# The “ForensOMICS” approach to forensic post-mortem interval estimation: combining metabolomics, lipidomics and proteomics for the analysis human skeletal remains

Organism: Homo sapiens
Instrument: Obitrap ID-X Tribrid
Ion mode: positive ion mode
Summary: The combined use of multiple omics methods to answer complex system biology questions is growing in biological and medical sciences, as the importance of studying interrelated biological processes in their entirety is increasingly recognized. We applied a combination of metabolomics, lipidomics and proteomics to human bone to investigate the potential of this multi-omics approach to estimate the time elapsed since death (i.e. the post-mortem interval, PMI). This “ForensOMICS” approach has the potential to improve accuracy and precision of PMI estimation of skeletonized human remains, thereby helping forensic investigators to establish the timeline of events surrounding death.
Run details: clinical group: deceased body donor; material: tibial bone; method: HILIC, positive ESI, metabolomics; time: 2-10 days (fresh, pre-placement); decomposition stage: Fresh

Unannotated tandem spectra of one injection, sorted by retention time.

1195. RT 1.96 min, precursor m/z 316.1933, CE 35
63.945(999),164.833(832),263.070(818),247.175(796),240.782(785)

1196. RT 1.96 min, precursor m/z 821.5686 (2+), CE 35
177.111(999),813.556(369),313.309(239),357.335(224),147.352(216),173.459(215),147.362(208),221.138(205),
1273.893(197),1049.642(187),175.096(184),397.244(169),147.344(169),1444.995(166),221.640(161),830.291(161),
229.651(157),772.870(153),147.372(149),314.313(147),253.250(146),1011.121(141)

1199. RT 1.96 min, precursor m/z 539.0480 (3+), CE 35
177.111(999),173.456(687),221.138(633),173.466(590),265.163(310),199.125(272),155.098(169),832.630(166),
233.270(165),313.310(156),916.563(151),397.242(146),1610.420(144),502.381(141),309.189(140),236.417(131),
273.677(129),325.511(126),134.089(118),294.805(117),210.037(108),251.797(108)

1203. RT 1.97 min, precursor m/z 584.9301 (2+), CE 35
172.115(999),133.085(688),116.052(349),177.112(335),337.136(322),221.138(218),156.138(213),147.355(134),
440.159(126),147.364(122),173.463(122),140.143(114),380.191(102),147.346(99),147.375(95),897.546(90),
173.455(87),117.090(87),286.892(86),147.395(81),283.174(79),353.217(79)

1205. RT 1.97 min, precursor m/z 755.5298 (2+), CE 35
133.085(999),177.111(528),221.137(337),173.456(308),173.466(253),755.528(217),313.309(208),265.164(166),
357.337(163),221.639(163),1141.817(162),408.317(146),411.544(144),396.782(142),404.487(135),411.707(125),
171.696(124),547.937(121),336.621(121),513.863(120),485.194(119),294.243(113)

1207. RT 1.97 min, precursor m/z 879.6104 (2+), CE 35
173.457(999),177.112(865),173.466(718),221.138(474),1257.900(300),239.149(224),385.365(206),448.403(204),
921.447(202),319.035(201),222.141(198),872.103(187),196.817(171),260.663(169),522.424(167),199.591(165),
297.315(163),175.096(161),153.081(148),186.536(144),166.887(141),153.089(126)

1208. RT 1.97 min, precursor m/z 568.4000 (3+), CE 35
177.111(999),221.138(482),173.457(383),173.466(231),357.336(197),199.124(190),265.164(162),243.150(158),
397.242(137),309.190(136),283.174(131),551.447(129),313.310(128),696.438(119),679.413(117),155.098(104),
1004.619(98),784.488(97),741.457(90),353.216(88),1184.082(87),1008.734(87)

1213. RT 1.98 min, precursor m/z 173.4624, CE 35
67.054(999),52.947(674),98.984(603),150.005(602),106.017(565),63.046(563),55.041(553)

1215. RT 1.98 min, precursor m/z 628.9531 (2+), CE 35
133.085(999),173.462(739),177.111(517),221.137(331),341.341(149),199.124(127),117.090(119),265.164(108),
415.252(108),385.367(87),723.439(80),1036.764(80),872.537(78),992.738(78),1186.126(76),313.378(76),
678.052(74),353.217(69),219.742(67),215.702(63),197.882(61),279.895(61)

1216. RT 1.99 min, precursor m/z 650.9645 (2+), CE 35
133.085(999),177.111(604),221.138(414),117.090(199),173.462(156),199.124(132),265.164(132),147.363(105),
1080.796(104),385.368(100),750.973(92),1249.057(92),353.217(84),427.917(80),549.342(80),396.844(80),
341.341(79),147.373(78),147.342(75),787.654(73),529.045(72),243.150(71)

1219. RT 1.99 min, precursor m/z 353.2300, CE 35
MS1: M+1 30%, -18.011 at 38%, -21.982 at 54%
353.229(999),335.218(36),81.070(27),208.149(26),132.124(24),177.884(20),121.064(19),80.913(19),
293.878(18)

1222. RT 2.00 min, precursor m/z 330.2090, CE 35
98.984(999),277.215(892),95.085(873),67.054(452),269.865(402),63.920(385),128.874(366),71.907(346),
126.093(339)

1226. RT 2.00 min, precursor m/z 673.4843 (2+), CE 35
133.085(999),173.462(472),177.111(452),221.137(217),265.164(129),341.341(100),175.096(96),353.217(94),
385.367(90),283.175(88),131.070(88),199.124(85),740.464(69),397.241(66),243.150(64),297.313(62),
872.540(58),916.551(56),221.639(56),960.592(55),811.487(55),784.486(53)

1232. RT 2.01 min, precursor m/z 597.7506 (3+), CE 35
177.111(999),173.457(665),173.466(466),199.125(351),221.137(340),313.309(315),265.163(240),750.568(210),
425.917(209),1070.847(202),343.686(193),237.651(189),455.461(180),353.215(179),319.763(177),686.841(176),
632.300(176),214.020(172),229.651(162),735.939(161),229.987(159),284.654(158)

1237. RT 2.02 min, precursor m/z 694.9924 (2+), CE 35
133.085(999),173.460(685),177.111(622),221.138(310),229.651(131),131.070(107),199.125(105),341.339(104),
872.543(92),916.566(72),385.367(72),300.153(71),531.686(68),1326.867(68),199.258(63),353.217(63),
203.253(63),309.188(62),239.148(62),327.199(62),471.203(60),192.801(59)

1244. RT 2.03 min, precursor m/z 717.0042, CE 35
89.060(999),133.086(561),177.113(289),87.044(265),85.101(136),97.101(108),117.091(64),221.139(62),
199.126(45)

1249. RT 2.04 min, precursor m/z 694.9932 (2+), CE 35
173.460(999),133.085(518),177.111(299),270.897(137),221.138(136),1160.176(130),1256.706(129),500.877(125),
1289.501(125),367.209(124),294.435(121),629.605(120),1327.256(118),852.732(117),679.126(114),556.363(113),
338.685(111),234.617(103),160.897(99),140.527(96),191.038(94),144.946(89)

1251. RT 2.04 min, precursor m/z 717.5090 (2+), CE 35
133.085(999),173.458(776),177.111(352),221.138(213),341.341(151),385.367(123),353.216(121),173.467(116),
327.200(107),1196.874(94),707.756(91),440.462(87),416.304(85),451.938(85),131.070(84),361.158(83),
287.554(81),265.163(80),357.967(80),450.476(79),441.271(78),164.903(74)

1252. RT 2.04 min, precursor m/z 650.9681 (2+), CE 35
133.085(999),177.112(423),221.138(291),173.464(187),199.124(180),147.356(143),341.342(140),117.091(123),
505.017(120),943.937(114),147.364(114),147.345(113),897.420(111),243.151(108),354.299(106),347.121(100),
175.121(100),273.703(94),219.778(88),147.326(86),147.375(85),134.089(83)

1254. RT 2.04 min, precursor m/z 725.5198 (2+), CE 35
133.085(999),727.525(427),177.112(414),728.011(237),134.089(198),719.011(175),877.495(170),221.138(157),
1217.834(156),1261.863(142),921.523(137),1053.600(137),222.141(135),1009.575(132),833.472(129),1085.753(125),
965.547(125),728.253(119),1173.807(119),1305.886(111),178.115(107),1216.886(107)

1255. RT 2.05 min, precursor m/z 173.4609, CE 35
67.054(999),155.823(465),87.112(404),71.062(362),52.991(352)

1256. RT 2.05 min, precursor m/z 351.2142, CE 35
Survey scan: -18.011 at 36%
351.214(999),333.203(39),120.848(18),84.065(18),159.080(17)

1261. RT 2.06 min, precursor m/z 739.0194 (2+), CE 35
133.085(999),177.111(541),173.460(539),221.138(330),341.341(168),1438.963(148),161.116(120),1433.000(109),
916.566(106),1303.031(105),199.124(104),1182.896(102),175.095(92),373.157(89),283.174(88),1240.908(85),
460.214(85),1254.441(83),391.326(83),274.411(77),369.962(76),353.218(73)

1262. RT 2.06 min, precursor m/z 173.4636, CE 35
67.054(999),109.101(643),55.054(374),124.936(233)

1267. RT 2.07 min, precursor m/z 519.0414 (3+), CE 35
133.085(999),177.112(645),221.138(324),199.125(160),265.164(147),243.151(139),173.463(137),341.342(121),
309.191(106),353.218(88),155.099(85),635.385(80),385.368(79),397.243(79),131.070(71),591.359(71),
547.333(70),251.665(66),860.667(62),175.096(61),283.175(59),679.414(59)

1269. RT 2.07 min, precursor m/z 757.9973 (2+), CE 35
173.462(999),133.085(879),758.002(769),1321.858(327),1025.549(304),177.112(285),723.462(257),1233.800(252),
1145.754(226),178.114(214),1455.952(196),1365.879(196),1113.595(193),315.314(191),875.464(189),1439.377(186),
240.116(183),937.495(182),134.089(176),235.090(176),754.144(172),294.232(157)

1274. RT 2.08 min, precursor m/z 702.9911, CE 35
89.060(999),133.086(516),87.044(352),85.101(192),221.138(168),286.349(140),570.482(133),293.168(132),
114.879(123),104.933(122),618.707(118),469.035(115)

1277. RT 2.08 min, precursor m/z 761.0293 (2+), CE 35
133.085(999),177.111(430),221.138(322),1482.986(305),725.481(255),487.254(225),147.357(217),469.241(202),
483.366(194),173.463(187),227.128(168),147.339(163),147.376(149),555.384(138),309.190(136),924.072(132),
147.368(132),147.346(129),453.228(123),755.101(121),310.969(117),194.825(94)

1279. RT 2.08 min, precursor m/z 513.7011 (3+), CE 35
133.085(999),173.461(737),177.111(478),199.125(286),221.138(265),905.548(117),155.098(102),1205.310(101),
283.175(97),384.738(97),591.354(96),904.545(93),243.150(87),740.462(85),392.749(85),905.773(84),
265.164(82),252.235(82),131.070(77),779.133(76),176.187(73),178.115(72)

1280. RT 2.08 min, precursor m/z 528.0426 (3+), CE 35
133.085(999),173.458(495),177.111(421),221.138(266),199.124(143),173.467(117),309.190(112),547.330(102),
341.341(98),384.736(93),384.236(92),243.150(91),591.357(90),283.174(88),519.390(82),155.099(79),
175.096(77),392.749(74),265.164(71),564.356(68),510.371(67),518.888(65)

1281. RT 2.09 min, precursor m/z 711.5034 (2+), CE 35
133.085(999),177.112(483),713.984(461),713.510(410),965.547(369),173.461(323),1145.767(321),704.997(263),
921.521(262),877.492(246),134.089(236),1101.745(235),178.115(226),1097.626(220),1233.820(219),1009.571(214),
221.138(195),1013.691(182),714.532(173),1189.792(170),1053.599(159),705.497(147)

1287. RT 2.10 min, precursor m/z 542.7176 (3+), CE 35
177.111(999),221.137(425),199.124(403),173.457(259),341.340(156),1228.178(125),207.638(119),725.074(116),
223.803(116),370.101(115),225.342(114),197.625(110),206.822(109),223.020(106),234.687(104),333.575(103),
155.098(101),233.803(99),233.324(91),151.075(90),163.255(88),184.140(87)

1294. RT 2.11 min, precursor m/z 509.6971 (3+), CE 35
133.085(999),177.111(622),173.459(371),221.138(359),265.164(116),243.151(114),134.089(102),591.356(100),
199.124(99),547.334(98),353.217(97),635.386(95),131.070(94),309.190(93),221.639(86),459.278(86),
357.335(81),229.651(72),696.439(70),178.115(70),155.098(69),313.308(68)

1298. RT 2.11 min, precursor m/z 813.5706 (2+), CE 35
815.576(999),816.058(772),173.459(543),177.111(456),1349.906(289),1393.929(282),1185.681(279),1097.627(268),
1305.882(257),1053.599(255),1009.575(243),1261.859(239),816.551(229),816.638(214),1229.708(192),1141.652(187),
1217.829(180),807.062(174),1437.957(167),1273.734(159),965.546(149),221.137(139)

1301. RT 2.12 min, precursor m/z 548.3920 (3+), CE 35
177.111(999),221.138(563),221.639(298),178.115(222),199.626(218),199.125(217),265.163(198),341.341(173),
243.151(162),541.402(149),243.653(143),222.141(131),266.166(115),283.174(107),905.695(106),591.358(103),
723.434(103),385.368(101),742.467(100),860.655(99),147.360(94),309.189(94)

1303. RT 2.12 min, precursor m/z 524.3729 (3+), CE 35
133.085(999),173.456(687),173.466(565),177.111(538),221.137(475),199.124(409),243.151(220),806.904(212),
548.334(204),360.659(190),1164.047(188),1465.327(177),1224.577(174),371.066(174),637.552(170),1525.368(160),
1096.459(160),487.040(153),939.140(153),195.142(147),267.721(139),203.659(138)

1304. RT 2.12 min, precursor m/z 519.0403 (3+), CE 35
133.085(999),173.459(658),177.111(532),199.124(202),221.137(168),265.164(129),595.414(108),527.432(108),
283.174(106),709.220(103),593.381(96),305.270(95),448.837(92),175.611(88),164.166(86),196.601(84),
163.360(82),131.070(80),198.032(79),144.063(74),146.093(74)

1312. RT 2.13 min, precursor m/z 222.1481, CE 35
222.148(999),204.138(964),93.057(241),176.143(198),134.096(147),120.081(142),106.065(121),112.075(84),
92.049(80),67.984(75),134.126(70),86.958(66)

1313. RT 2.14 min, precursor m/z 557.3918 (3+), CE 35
177.111(999),221.138(475),199.124(400),173.456(362),173.466(293),265.164(227),229.650(205),635.384(184),
1403.874(165),1385.506(163),1270.253(150),920.696(144),251.663(141),1352.871(140),740.459(136),728.412(133),
707.072(133),441.267(131),550.669(131),507.051(129),199.627(128),199.316(125)

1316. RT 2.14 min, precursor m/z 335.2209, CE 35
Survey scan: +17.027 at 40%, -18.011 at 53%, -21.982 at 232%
105.069(999),335.220(997),93.069(858),120.080(756),317.211(719),133.101(710),81.069(695),131.085(690),
145.101(672),299.200(664),91.054(628),67.054(540),121.064(513),147.080(505),87.044(503),69.070(500),
117.069(499),151.111(480),121.101(420),95.049(410),141.126(399),86.096(387)

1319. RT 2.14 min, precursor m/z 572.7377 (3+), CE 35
177.112(999),221.138(423),173.461(351),265.163(227),970.173(178),537.375(175),243.151(175),1281.886(170),
1304.175(154),270.338(147),341.341(146),199.073(133),286.025(133),221.639(131),181.757(124),444.725(122),
181.472(107),145.063(101)

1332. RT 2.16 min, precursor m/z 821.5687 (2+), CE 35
173.465(999),173.456(755),177.111(483),1561.782(192),1082.849(183),1031.244(159),811.352(158),379.714(155),
1023.177(155),1361.953(154),221.138(152),514.213(149),1007.727(149),313.309(147),499.845(143),514.832(142),
612.474(142),394.225(142),262.908(137),965.726(137),541.988(135),506.466(135)

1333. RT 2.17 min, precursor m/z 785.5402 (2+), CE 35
133.085(999),785.539(914),177.111(432),173.463(359),455.261(358),147.362(245),221.137(232),777.028(216),
147.372(209),285.278(177),147.353(174),1048.638(172),546.219(165),430.535(144),185.765(143),719.324(141),
161.117(141),208.799(140),219.122(138),211.225(136),147.380(135),532.405(133)

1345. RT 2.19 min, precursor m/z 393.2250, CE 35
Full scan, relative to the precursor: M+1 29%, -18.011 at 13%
393.225(999),375.215(24),312.885(10),293.295(8),104.098(8),328.375(8),358.697(7),123.027(7),
131.943(7)

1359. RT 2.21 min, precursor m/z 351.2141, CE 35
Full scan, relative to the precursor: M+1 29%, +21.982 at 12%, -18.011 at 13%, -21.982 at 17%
351.213(999),181.085(49),333.203(48),79.054(32),81.069(26),91.054(25),123.013(24),95.085(24),
186.998(24),193.827(23),275.024(22),163.075(21),136.143(21),173.082(20),183.206(19),67.054(19)

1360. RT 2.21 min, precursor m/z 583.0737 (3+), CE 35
173.462(999),177.111(564),221.138(304),311.293(202),724.441(175),371.229(132),199.627(125),178.115(121),
990.677(118),199.124(112),964.151(105),355.311(98),255.718(98),354.623(95),204.863(94),200.126(91),
175.096(90),228.417(90),186.465(83),163.314(67)

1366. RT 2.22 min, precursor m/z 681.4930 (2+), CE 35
353.229(999),173.462(99)

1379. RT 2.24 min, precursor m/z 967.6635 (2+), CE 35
967.660(999),177.112(647),173.460(483),221.138(396),959.649(330),341.341(213),385.367(206),199.124(200),
309.190(196),265.164(183),353.216(170),1566.079(137),1400.850(133),1356.814(130),175.096(117),1697.162(117),
1434.006(115),1878.209(112),177.104(108),960.155(107),1565.083(106),1256.886(103)

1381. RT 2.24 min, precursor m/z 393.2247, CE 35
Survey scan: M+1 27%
393.225(999),375.215(59),333.294(11),98.027(10),248.730(9),279.278(9),83.018(9)

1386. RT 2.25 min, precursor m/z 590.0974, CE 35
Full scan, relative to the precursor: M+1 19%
590.096(999),84.080(460),494.903(19)

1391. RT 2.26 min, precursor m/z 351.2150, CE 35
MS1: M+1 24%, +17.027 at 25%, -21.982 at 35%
351.214(999),120.080(119),121.065(58),282.027(56),77.921(56),132.912(53),81.033(53),319.946(48)

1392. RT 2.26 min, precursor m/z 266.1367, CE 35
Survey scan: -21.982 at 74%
266.136(999),141.065(837),219.837(453),105.914(431),138.096(427)

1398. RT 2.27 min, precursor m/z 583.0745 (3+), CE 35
177.112(999),173.465(711),173.456(426),357.338(311),945.831(297),900.206(289),300.647(285),264.285(280),
190.662(270),581.516(269),435.801(266),199.124(264),997.201(264),372.256(257),1305.914(255),317.692(253),
380.425(230),300.958(223),188.599(222),162.349(205)

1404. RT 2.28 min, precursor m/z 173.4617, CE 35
67.054(999),81.991(694),87.864(644),86.018(640),104.889(638)

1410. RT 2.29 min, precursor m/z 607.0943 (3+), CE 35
173.461(999),177.111(582),199.125(215),591.357(154),221.137(144),341.342(103),338.554(99),552.744(95),
1340.502(92),502.557(87),842.940(86),385.367(85),200.127(84),1198.233(84),246.300(70),146.093(70)

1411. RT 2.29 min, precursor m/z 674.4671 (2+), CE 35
173.458(999),133.085(959),147.360(848),147.350(747),147.369(697),591.145(684),147.380(619),186.621(560),
177.111(551),174.552(515),275.283(456),167.701(440),153.540(419),147.339(407),121.287(393),173.018(391),
161.227(382),148.144(372),159.469(363),147.331(358),136.580(333),131.994(310)

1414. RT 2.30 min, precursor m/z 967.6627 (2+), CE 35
173.460(999),967.660(546),177.111(371),959.651(167),221.138(165),341.341(138),385.368(126),265.164(87),
182.269(84),199.125(83),1678.481(80),251.664(79),353.217(79),1399.452(73),1319.087(67),309.190(65),
1879.402(65),424.606(63),494.962(58),444.585(55),161.116(55),249.335(55)

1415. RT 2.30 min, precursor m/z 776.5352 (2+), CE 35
776.534(999),173.463(640),133.085(628),177.111(331),663.456(210),355.069(208),299.061(203),495.265(185),
551.327(174),967.875(155),285.009(152),770.472(141),873.532(137),641.882(134),212.419(132),398.664(131),
269.508(130),306.992(124),441.327(123),330.097(122),214.041(121),170.984(115)

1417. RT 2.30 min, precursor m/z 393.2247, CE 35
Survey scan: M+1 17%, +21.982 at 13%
393.224(999),375.214(60),349.923(31),249.936(27),78.919(27)

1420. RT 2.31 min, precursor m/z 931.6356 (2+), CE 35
931.631(999),177.111(969),173.459(660),221.137(560),313.309(391),923.620(293),357.335(225),199.124(211),
265.163(197),923.121(174),175.096(170),309.190(164),1313.802(155),229.651(149),1538.055(140),1404.974(137),
1400.853(131),341.776(129),397.242(128),1494.024(128),283.174(122),1670.125(120)

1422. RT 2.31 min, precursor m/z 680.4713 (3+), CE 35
177.112(999),221.138(534),664.455(436),341.341(268),229.651(255),309.190(229),199.125(205),265.164(203),
173.464(196),243.151(192),496.269(178),175.096(161),828.511(161),672.980(140),1168.843(140),385.367(138),
1080.791(131),784.485(129),283.174(121),1036.764(120),355.792(120),1081.792(116)

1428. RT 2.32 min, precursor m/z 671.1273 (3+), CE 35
177.111(999),221.138(537),199.125(331),265.164(275),910.117(224),173.465(210),173.457(186),353.216(178),
357.336(170),273.678(162),199.627(161),797.995(150),313.309(148),828.518(146),1596.508(142),243.151(140),
864.028(138),309.189(134),274.180(133),270.839(133),686.395(127),789.987(126)

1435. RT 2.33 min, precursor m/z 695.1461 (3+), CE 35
177.111(999),679.410(732),221.137(679),173.461(551),1917.307(383),1337.099(271),969.163(262),199.124(261),
1488.813(253),442.271(246),655.542(238),1280.630(228),243.652(221),756.994(214),436.951(198),520.615(189),
253.597(189),243.848(180),165.779(179),173.558(175)
